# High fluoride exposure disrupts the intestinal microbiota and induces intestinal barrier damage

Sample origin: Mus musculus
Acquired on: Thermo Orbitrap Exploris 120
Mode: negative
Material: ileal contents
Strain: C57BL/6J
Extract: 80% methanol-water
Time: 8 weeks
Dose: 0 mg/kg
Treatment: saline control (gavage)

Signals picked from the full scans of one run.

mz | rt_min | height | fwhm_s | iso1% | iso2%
128.572 | 4.02 | 2.6e6 | 5 | - | -
483.235 | 4.02 | 2.0e6 | 6 | - | -
193.090 | 4.02 | 1.1e6 | 5 | - | -
614.208 | 4.02 | 1.0e6 | 5 | 51 | -
675.125 | 4.02 | 8.2e5 | 3 | - | -
394.226 | 4.02 | 6.4e5 | 2 | - | -
513.990 | 4.02 | 5.6e5 | 2 | - | -
542.279 | 4.02 | 7.8e5 | 5 | - | -
290.999 | 4.03 | 6.2e5 | 3 | - | -
518.284 | 4.03 | 3.0e6 | 5 | 18 | -
324.041 | 4.03 | 1.5e6 | 6 | - | -
691.241 | 4.03 | 9.7e5 | 2 | - | -
395.209 | 4.03 | 9.3e5 | 3 | - | -
295.599 | 4.03 | 6.8e5 | 5 | - | -
381.101 | 4.03 | 6.3e5 | 5 | - | -
241.087 | 4.04 | 7.0e5 | 4 | - | -
80.261 | 4.04 | 4.5e5 | 3 | - | -
884.481 | 4.04 | 1.1e6 | 2 | - | -
608.353 | 4.04 | 8.9e5 | 3 | - | -
117.019 | 4.04 | 8.1e5 | 7 | - | -
399.107 | 4.04 | 7.3e5 | 3 | - | -
578.344 | 4.04 | 6.9e5 | 3 | - | -
244.069 | 4.04 | 6.3e5 | 5 | - | -
688.152 | 4.04 | 9.6e5 | 3 | - | -
882.394 | 4.04 | 5.9e5 | 4 | - | -
529.245 | 4.04 | 5.2e5 | 8 | - | -
164.836 | 4.04 | 5.2e5 | 6 | - | -
259.064 | 4.05 | 2.2e6 | 3 | - | -
409.175 | 4.05 | 1.4e6 | 2 | - | -
838.336 | 4.05 | 9.9e5 | 3 | - | -
489.251 | 4.05 | 8.3e5 | 4 | - | -
389.180 | 4.05 | 6.9e5 | 2 | - | -
75.009 | 4.05 | 1.8e6 | 75 | - | -
526.246 | 4.05 | 1.2e6 | 5 | 28 | -
343.175 | 4.05 | 1.0e6 | 2 | - | -
462.285 | 4.05 | 5.3e5 | 2 | - | -
379.211 | 4.06 | 2.1e6 | 2 | 26 | -
643.337 | 4.06 | 7.6e5 | 3 | - | -
329.102 | 4.06 | 7.5e5 | 2 | - | -
544.338 | 4.06 | 7.2e5 | 2 | - | -
881.390 | 4.06 | 1.0e6 | 4 | - | -
532.281 | 4.06 | 7.5e5 | 3 | - | -
195.069 | 4.06 | 7.3e5 | 5 | - | -
590.210 | 4.06 | 6.7e5 | 8 | - | -
319.121 | 4.06 | 5.2e5 | 11 | - | -
365.232 | 4.06 | 4.7e5 | 2 | - | -
507.259 | 4.07 | 8.7e5 | 1 | - | -
679.332 | 4.07 | 6.3e5 | 3 | - | -
358.168 | 4.07 | 5.1e5 | 4 | - | -
392.156 | 4.07 | 7.7e5 | 3 | - | -
501.214 | 4.07 | 4.7e5 | 3 | - | -
243.080 | 4.08 | 1.2e6 | 2 | - | -
653.338 | 4.08 | 7.6e5 | 3 | - | -
864.291 | 4.08 | 6.4e5 | 4 | - | -
357.137 | 4.08 | 5.4e5 | 3 | - | -
476.231 | 4.08 | 5.1e5 | 3 | - | -
128.068 | 4.08 | 5.0e5 | 3 | - | -
439.186 | 4.08 | 2.9e6 | 2 | 24 | -
485.192 | 4.08 | 1.9e6 | 3 | - | -
761.236 | 4.08 | 1.6e6 | 3 | 55 | -
834.318 | 4.08 | 1.4e6 | 2 | 45 | -
501.289 | 4.08 | 8.8e5 | 5 | - | -
954.476 | 4.08 | 7.5e5 | 1 | - | -
547.386 | 4.08 | 6.4e5 | 2 | - | -
388.269 | 4.08 | 6.3e5 | 4 | - | -
952.462 | 4.08 | 5.9e5 | 2 | - | -
580.255 | 4.08 | 5.7e5 | 5 | - | -
317.196 | 4.08 | 5.4e5 | 2 | - | -
215.002 | 4.08 | 5.1e5 | 3 | - | -
551.333 | 4.09 | 2.0e6 | 2 | 31 | -
243.123 | 4.09 | 1.2e6 | 2 | - | -
480.295 | 4.09 | 1.0e6 | 2 | - | -
789.196 | 4.09 | 9.9e5 | 2 | - | -
379.012 | 4.09 | 6.1e5 | 6 | - | -
862.277 | 4.09 | 5.1e5 | 3 | - | -
401.217 | 4.09 | 4.8e5 | 3 | - | -
367.085 | 4.09 | 1.8e6 | 4 | 26 | -
448.236 | 4.09 | 9.0e5 | 6 | - | -
269.045 | 4.10 | 3.0e6 | 6 | - | -
458.275 | 4.10 | 1.0e6 | 4 | - | -
407.079 | 4.10 | 8.3e5 | 4 | - | -
913.390 | 4.10 | 7.7e5 | 2 | 47 | -
585.328 | 4.10 | 5.6e5 | 2 | - | -
373.185 | 4.10 | 4.5e5 | 3 | - | -
434.221 | 4.10 | 4.5e5 | 4 | - | -
393.194 | 4.10 | 3.0e6 | 7 | 22 | -
352.121 | 4.10 | 2.3e6 | 3 | 18 | -
885.431 | 4.10 | 1.6e6 | 2 | 42 | -
646.325 | 4.10 | 1.2e6 | 3 | 40 | -
360.148 | 4.10 | 6.9e5 | 6 | - | -
371.207 | 4.10 | 5.9e5 | 3 | - | -
275.095 | 4.10 | 4.9e5 | 3 | - | -
333.137 | 4.10 | 4.6e5 | 4 | - | -
415.196 | 4.11 | 3.5e6 | 3 | 25 | -
599.357 | 4.11 | 1.4e6 | 2 | 32 | 31
554.314 | 4.11 | 1.3e6 | 2 | 31 | -
423.074 | 4.11 | 8.3e5 | 5 | - | -
199.097 | 4.11 | 4.4e5 | 3 | - | -
200.092 | 4.11 | 6.5e5 | 3 | - | -
352.000 | 4.11 | 6.2e5 | 6 | - | -
329.117 | 4.11 | 5.9e5 | 3 | - | -
270.049 | 4.11 | 5.7e5 | 5 | - | -
576.328 | 4.11 | 5.0e5 | 3 | - | -
227.309 | 4.11 | 4.4e5 | 2 | - | -
364.996 | 4.12 | 1.3e6 | 5 | - | -
366.101 | 4.12 | 1.3e6 | 3 | - | -
313.107 | 4.12 | 7.0e5 | 2 | - | -
487.272 | 4.12 | 4.6e5 | 4 | 38 | -
647.267 | 4.12 | 4.5e5 | 3 | - | -
303.217 | 4.12 | 4.6e5 | 2 | - | -
297.145 | 4.13 | 1.2e6 | 2 | - | -
450.296 | 4.13 | 7.9e5 | 2 | 25 | -
593.342 | 4.13 | 6.2e5 | 2 | 50 | 32
195.810 | 4.13 | 3.5e6 | 22 | - | -
519.307 | 4.13 | 3.5e6 | 3 | 37 | -
199.805 | 4.13 | 2.1e6 | 19 | - | -
731.384 | 4.13 | 6.9e5 | 3 | 51 | -
482.258 | 4.13 | 4.4e5 | 5 | - | -
345.228 | 4.14 | 1.2e6 | 6 | - | -
393.064 | 4.14 | 3.6e6 | 5 | 19 | -
549.319 | 4.14 | 1.2e6 | 2 | 46 | -
535.374 | 4.14 | 1.2e6 | 2 | - | -
417.156 | 4.14 | 8.3e5 | 2 | 29 | -
411.205 | 4.14 | 7.2e5 | 4 | - | -
565.348 | 4.14 | 6.9e5 | 2 | 37 | -
237.113 | 4.14 | 6.9e5 | 2 | - | -
571.339 | 4.14 | 5.3e5 | 2 | - | -
373.259 | 4.14 | 5.1e5 | 3 | - | -
533.323 | 4.15 | 3.0e6 | 2 | 24 | 11
467.210 | 4.15 | 1.2e6 | 4 | - | -
472.255 | 4.15 | 7.2e5 | 2 | - | -
499.272 | 4.15 | 2.8e6 | 7 | - | -
413.891 | 4.15 | 1.2e6 | 2 | - | -
729.369 | 4.15 | 1.1e6 | 2 | 42 | -
415.888 | 4.15 | 9.5e5 | 2 | - | -
379.212 | 4.15 | 4.7e5 | 2 | - | -
453.285 | 4.16 | 1.2e6 | 3 | 29 | -
677.332 | 4.16 | 5.0e5 | 2 | 46 | -
367.175 | 4.16 | 3.6e6 | 3 | 23 | -
296.110 | 4.16 | 3.1e6 | 12 | - | -
320.150 | 4.16 | 1.8e6 | 2 | 25 | -
556.294 | 4.17 | 8.0e5 | 5 | - | -
486.271 | 4.17 | 7.0e5 | 3 | - | -
364.179 | 4.17 | 9.8e5 | 3 | - | -
745.325 | 4.17 | 9.7e5 | 2 | 55 | -
936.549 | 4.17 | 8.6e5 | 3 | 54 | -
529.285 | 4.17 | 5.5e5 | 4 | - | -
524.268 | 4.17 | 5.4e5 | 3 | - | -
389.254 | 4.17 | 5.1e5 | 6 | - | -
847.556 | 4.18 | 3.5e6 | 2 | 48 | 17
415.102 | 4.18 | 2.4e6 | 3 | 22 | -
590.245 | 4.18 | 2.1e6 | 4 | 32 | -
938.564 | 4.18 | 1.5e6 | 2 | 55 | 25
503.231 | 4.18 | 1.4e6 | 5 | - | -
491.262 | 4.18 | 7.2e5 | 2 | 34 | -
546.256 | 4.18 | 5.8e5 | 6 | - | -
544.257 | 4.18 | 2.6e6 | 4 | - | -
572.326 | 4.18 | 1.3e6 | 7 | - | -
583.313 | 4.18 | 1.3e6 | 2 | - | -
526.283 | 4.18 | 1.2e6 | 4 | 22 | -
458.275 | 4.18 | 8.0e5 | 3 | 21 | -
358.169 | 4.18 | 6.3e5 | 4 | - | -
463.290 | 4.18 | 6.2e5 | 3 | - | -
491.285 | 4.19 | 1.7e6 | 4 | - | -
591.327 | 4.19 | 6.4e5 | 3 | - | -
255.066 | 4.19 | 2.9e6 | 2 | 18 | -
201.113 | 4.19 | 1.2e6 | 4 | - | -
888.582 | 4.19 | 8.3e5 | 2 | 62 | -
561.281 | 4.19 | 8.8e5 | 3 | - | -
354.137 | 4.19 | 7.2e5 | 5 | - | -
503.300 | 4.20 | 8.3e5 | 4 | - | -
563.333 | 4.20 | 6.9e5 | 2 | 39 | -
709.379 | 4.20 | 4.6e5 | 2 | 31 | -
519.307 | 4.20 | 2.5e6 | 2 | 33 | -
544.294 | 4.20 | 8.3e5 | 3 | - | -
605.309 | 4.20 | 7.6e5 | 3 | 46 | 43
236.096 | 4.20 | 6.5e5 | 5 | - | -
643.259 | 4.20 | 5.6e5 | 2 | - | -
283.061 | 4.20 | 4.8e5 | 2 | - | -
362.163 | 4.20 | 4.4e5 | 6 | - | -
581.786 | 4.21 | 2.0e6 | 3 | 69 | -
517.316 | 4.21 | 1.4e6 | 3 | 40 | -
329.102 | 4.21 | 1.2e6 | 2 | 23 | -
481.316 | 4.21 | 1.0e6 | 3 | 35 | -
615.338 | 4.21 | 3.2e6 | 2 | 31 | 7
548.297 | 4.21 | 1.6e6 | 9 | - | -
549.306 | 4.21 | 1.5e6 | 3 | 32 | -
639.298 | 4.21 | 1.1e6 | 12 | 33 | -
421.186 | 4.21 | 1.1e6 | 2 | 31 | -
387.238 | 4.21 | 5.2e5 | 5 | - | -
505.317 | 4.21 | 4.8e5 | 3 | - | -
373.150 | 4.22 | 2.0e6 | 2 | 19 | -
588.229 | 4.22 | 1.3e6 | 4 | 34 | -
296.639 | 4.22 | 7.1e5 | 2 | - | -
660.341 | 4.22 | 6.6e5 | 4 | 31 | -
613.322 | 4.22 | 4.9e5 | 3 | - | -
492.242 | 4.22 | 1.3e6 | 5 | 41 | -
580.778 | 4.22 | 6.9e5 | 3 | - | -
255.160 | 4.22 | 6.4e5 | 3 | - | -
536.322 | 4.22 | 6.3e5 | 2 | - | -
422.262 | 4.22 | 6.1e5 | 3 | - | -
592.224 | 4.22 | 6.0e5 | 12 | 35 | -
501.263 | 4.22 | 5.3e5 | 4 | - | -
371.207 | 4.22 | 5.2e5 | 3 | - | -
231.931 | 4.22 | 5.0e5 | 13 | - | -
468.267 | 4.23 | 8.5e5 | 5 | - | -
445.327 | 4.23 | 8.1e5 | 2 | - | -
367.212 | 4.23 | 5.5e5 | 4 | - | -
508.327 | 4.23 | 3.6e6 | 2 | 30 | -
415.196 | 4.23 | 1.5e6 | 3 | - | -
526.247 | 4.23 | 5.3e5 | 6 | - | -
442.189 | 4.24 | 7.1e5 | 5 | - | -
437.266 | 4.24 | 6.6e5 | 2 | - | -
581.279 | 4.24 | 6.4e5 | 3 | - | -
516.228 | 4.24 | 6.0e5 | 3 | - | -
479.299 | 4.24 | 4.7e5 | 6 | - | -
207.994 | 4.24 | 1.9e6 | 18 | - | -
499.751 | 4.24 | 6.8e5 | 3 | 42 | -
586.337 | 4.24 | 6.4e5 | 2 | 59 | -
231.106 | 4.24 | 5.9e5 | 5 | - | -
977.577 | 4.24 | 5.0e5 | 1 | 66 | -
965.610 | 4.24 | 4.9e5 | 1 | - | -
525.303 | 4.24 | 4.7e5 | 13 | - | -
486.271 | 4.24 | 4.4e5 | 2 | - | -
298.115 | 4.25 | 3.2e6 | 12 | - | -
199.996 | 4.25 | 2.8e6 | 19 | - | -
583.314 | 4.25 | 2.1e6 | 3 | 42 | -
369.191 | 4.25 | 1.5e6 | 3 | - | -
345.100 | 4.25 | 1.0e6 | 5 | - | -
500.759 | 4.25 | 5.6e5 | 2 | - | -
207.069 | 4.25 | 4.5e5 | 3 | - | -
412.179 | 4.26 | 2.9e6 | 4 | 25 | -
281.139 | 4.26 | 7.7e5 | 2 | - | -
391.189 | 4.26 | 6.5e5 | 4 | - | -
542.314 | 4.26 | 6.3e5 | 6 | - | -
228.009 | 4.26 | 5.7e5 | 4 | - | -
662.214 | 4.26 | 7.3e5 | 6 | - | -
413.163 | 4.26 | 5.6e5 | 5 | - | -
128.822 | 4.26 | 4.6e5 | 3 | - | -
128.572 | 4.27 | 1.9e6 | 4 | - | -
582.271 | 4.27 | 1.5e6 | 6 | - | -
608.353 | 4.27 | 1.3e6 | 2 | 40 | -
418.226 | 4.27 | 1.2e6 | 4 | - | -
963.599 | 4.27 | 7.1e5 | 4 | - | -
128.569 | 4.27 | 5.3e5 | 5 | - | -
200.498 | 4.27 | 5.3e5 | 4 | - | -
578.345 | 4.27 | 9.6e5 | 3 | - | -
287.611 | 4.27 | 2.5e6 | 15 | 33 | -
515.246 | 4.27 | 2.1e6 | 3 | - | -
491.264 | 4.27 | 1.9e6 | 3 | 45 | -
494.310 | 4.27 | 1.6e6 | 3 | 26 | -
541.248 | 4.27 | 1.2e6 | 3 | - | -
581.297 | 4.27 | 8.6e5 | 2 | - | -
507.259 | 4.27 | 8.4e5 | 2 | - | -
614.208 | 4.28 | 2.3e6 | 6 | 54 | -
936.548 | 4.28 | 1.2e6 | 6 | 55 | -
533.311 | 4.28 | 1.2e6 | 2 | 40 | -
296.594 | 4.28 | 8.4e5 | 2 | - | -
363.217 | 4.28 | 8.1e5 | 3 | - | -
583.293 | 4.28 | 7.6e5 | 3 | - | -
561.274 | 4.28 | 6.0e5 | 4 | - | -
529.267 | 4.28 | 3.4e6 | 3 | 55 | -
596.239 | 4.28 | 9.2e5 | 15 | - | -
964.602 | 4.28 | 7.7e5 | 2 | - | -
615.338 | 4.28 | 6.7e5 | 2 | - | -
327.217 | 4.28 | 5.0e5 | 2 | - | -
427.182 | 4.28 | 4.6e5 | 4 | - | -
408.176 | 4.28 | 4.4e5 | 6 | - | -
507.750 | 4.29 | 1.0e6 | 10 | - | -
481.316 | 4.29 | 9.9e5 | 3 | 29 | -
579.348 | 4.29 | 4.5e5 | 3 | - | -
506.312 | 4.29 | 1.2e6 | 2 | - | -
872.588 | 4.29 | 7.9e5 | 1 | - | -
564.226 | 4.29 | 7.4e5 | 2 | - | -
500.760 | 4.30 | 3.0e6 | 3 | 66 | -
443.256 | 4.30 | 1.1e6 | 2 | 30 | 24
564.365 | 4.30 | 6.6e5 | 2 | - | -
492.295 | 4.30 | 4.4e5 | 6 | - | -
508.291 | 4.30 | 1.1e6 | 2 | 35 | -
296.639 | 4.30 | 7.4e5 | 5 | - | -
569.313 | 4.30 | 6.9e5 | 4 | - | -
201.802 | 4.30 | 5.8e5 | 8 | - | -
445.327 | 4.30 | 5.1e5 | 2 | - | -
571.291 | 4.30 | 4.5e5 | 11 | - | -
407.173 | 4.31 | 1.9e6 | 7 | - | -
209.085 | 4.31 | 1.2e6 | 6 | - | -
557.781 | 4.31 | 6.5e5 | 2 | 76 | -
389.163 | 4.31 | 5.0e5 | 7 | - | -
439.269 | 4.31 | 4.5e5 | 4 | - | -
561.317 | 4.32 | 3.3e6 | 3 | 38 | 9
456.259 | 4.32 | 1.0e6 | 2 | - | -
503.336 | 4.32 | 9.7e5 | 2 | 32 | -
402.195 | 4.32 | 9.0e5 | 3 | 29 | -
153.868 | 4.32 | 8.3e5 | 8 | - | -
452.300 | 4.32 | 7.6e5 | 2 | - | -
446.275 | 4.32 | 6.7e5 | 3 | - | -
557.300 | 4.32 | 6.7e5 | 2 | - | -
977.576 | 4.32 | 2.3e6 | 2 | 58 | -
511.327 | 4.32 | 8.2e5 | 3 | - | -
564.789 | 4.32 | 7.8e5 | 2 | 70 | -
622.369 | 4.32 | 6.9e5 | 2 | - | -
547.385 | 4.32 | 6.1e5 | 2 | - | -
465.248 | 4.32 | 6.1e5 | 8 | 38 | -
993.607 | 4.32 | 5.0e5 | 4 | - | -
432.242 | 4.32 | 4.9e5 | 3 | - | -
528.764 | 4.33 | 8.0e5 | 4 | - | -
562.211 | 4.33 | 6.5e5 | 3 | - | -
155.865 | 4.33 | 6.7e5 | 9 | - | -
920.554 | 4.34 | 1.7e6 | 2 | 49 | -
503.301 | 4.34 | 9.8e5 | 5 | 36 | -
519.331 | 4.34 | 5.9e5 | 4 | 48 | -
430.226 | 4.34 | 5.5e5 | 3 | - | -
329.106 | 4.34 | 5.5e5 | 3 | - | -
527.322 | 4.34 | 8.5e5 | 3 | 29 | -
811.535 | 4.34 | 8.2e5 | 2 | - | -
812.538 | 4.34 | 6.9e5 | 1 | - | -
499.752 | 4.35 | 3.5e6 | 3 | 56 | -
468.217 | 4.35 | 8.3e5 | 2 | - | -
650.299 | 4.35 | 7.9e5 | 5 | 48 | -
450.285 | 4.35 | 4.6e5 | 2 | 45 | -
497.256 | 4.35 | 9.2e5 | 4 | - | -
440.210 | 4.35 | 8.9e5 | 5 | - | -
419.242 | 4.35 | 8.3e5 | 3 | - | -
663.338 | 4.35 | 8.0e5 | 2 | 32 | -
550.283 | 4.35 | 6.5e5 | 5 | 39 | -
579.328 | 4.35 | 5.5e5 | 2 | - | -
559.301 | 4.35 | 2.6e6 | 3 | 36 | -
616.221 | 4.35 | 4.9e5 | 6 | 34 | -
489.321 | 4.35 | 4.9e5 | 5 | - | -
397.186 | 4.36 | 2.4e6 | 2 | - | -
277.020 | 4.36 | 9.8e5 | 5 | - | -
367.176 | 4.36 | 5.8e5 | 3 | - | -
393.194 | 4.36 | 3.3e6 | 9 | 20 | -
593.342 | 4.36 | 1.6e6 | 2 | 36 | 9
525.252 | 4.36 | 1.0e6 | 7 | 37 | -
526.283 | 4.36 | 5.5e5 | 5 | 26 | -
403.269 | 4.37 | 2.4e6 | 3 | 29 | -
426.195 | 4.37 | 1.2e6 | 4 | 24 | -
501.261 | 4.37 | 1.1e6 | 3 | - | -
286.603 | 4.37 | 9.2e5 | 5 | - | -
429.213 | 4.37 | 6.2e5 | 3 | - | -
461.736 | 4.37 | 4.7e5 | 2 | - | -
271.061 | 4.37 | 2.2e6 | 2 | 13 | -
361.201 | 4.37 | 1.9e6 | 2 | 30 | -
420.242 | 4.37 | 1.6e6 | 4 | 14 | -
703.326 | 4.37 | 1.0e6 | 5 | 48 | -
582.293 | 4.37 | 6.5e5 | 3 | - | -
392.228 | 4.37 | 5.9e5 | 2 | - | -
296.594 | 4.37 | 5.1e5 | 4 | - | -
398.188 | 4.37 | 4.4e5 | 2 | - | -
565.349 | 4.38 | 3.1e6 | 2 | 36 | 8
510.252 | 4.38 | 2.5e6 | 4 | 37 | -
547.385 | 4.38 | 1.6e6 | 2 | 37 | -
429.252 | 4.38 | 6.9e5 | 2 | 29 | 49
592.359 | 4.38 | 5.7e5 | 2 | - | -
445.153 | 4.38 | 4.8e5 | 2 | - | -
479.737 | 4.38 | 4.4e5 | 2 | 73 | -
393.275 | 4.38 | 1.6e6 | 2 | 22 | -
327.217 | 4.38 | 1.4e6 | 4 | 19 | -
273.076 | 4.38 | 8.7e5 | 2 | - | -
510.288 | 4.38 | 7.7e5 | 3 | - | -
375.263 | 4.38 | 5.2e5 | 2 | - | -
461.126 | 4.38 | 4.7e5 | 2 | - | -
553.337 | 4.39 | 2.4e6 | 3 | 35 | 8
443.312 | 4.39 | 1.8e6 | 2 | 24 | -
341.196 | 4.39 | 1.1e6 | 3 | 23 | -
411.238 | 4.39 | 6.8e5 | 3 | 28 | -
569.333 | 4.39 | 3.6e6 | 3 | - | -
539.322 | 4.39 | 2.9e6 | 3 | 31 | -
537.306 | 4.39 | 1.5e6 | 3 | 35 | -
599.343 | 4.39 | 1.4e6 | 2 | 40 | -
501.286 | 4.39 | 1.1e6 | 5 | 31 | -
542.314 | 4.39 | 1.0e6 | 2 | 36 | -
578.243 | 4.39 | 7.2e5 | 3 | 41 | -
519.296 | 4.39 | 5.7e5 | 3 | - | -
373.259 | 4.39 | 4.8e5 | 3 | - | -
405.188 | 4.40 | 1.0e6 | 3 | 24 | -
544.276 | 4.40 | 9.8e5 | 2 | 56 | -
709.364 | 4.40 | 4.9e5 | 2 | 50 | -
565.303 | 4.40 | 4.7e5 | 3 | - | -
479.299 | 4.40 | 9.1e5 | 3 | 26 | -
112.985 | 4.40 | 8.2e5 | 65 | - | -
457.236 | 4.40 | 8.1e5 | 2 | 29 | -
536.277 | 4.40 | 5.4e5 | 3 | - | -
507.749 | 4.41 | 9.2e5 | 3 | 50 | -
539.194 | 4.41 | 7.6e5 | 3 | - | -
647.267 | 4.41 | 7.2e5 | 5 | - | -
508.273 | 4.41 | 6.4e5 | 5 | - | -
615.338 | 4.41 | 6.3e5 | 2 | - | -
493.316 | 4.41 | 5.1e5 | 2 | - | -
215.128 | 4.41 | 4.9e5 | 2 | - | -
543.262 | 4.41 | 1.8e6 | 10 | - | -
671.363 | 4.41 | 6.9e5 | 2 | - | -
547.239 | 4.41 | 5.1e5 | 2 | - | -
845.540 | 4.42 | 1.5e6 | 2 | 53 | -
486.270 | 4.42 | 1.2e6 | 4 | - | -
982.555 | 4.42 | 1.0e6 | 2 | 64 | -
918.592 | 4.42 | 6.7e5 | 1 | - | -
687.331 | 4.42 | 5.0e5 | 3 | - | -
495.332 | 4.42 | 4.6e5 | 2 | - | -
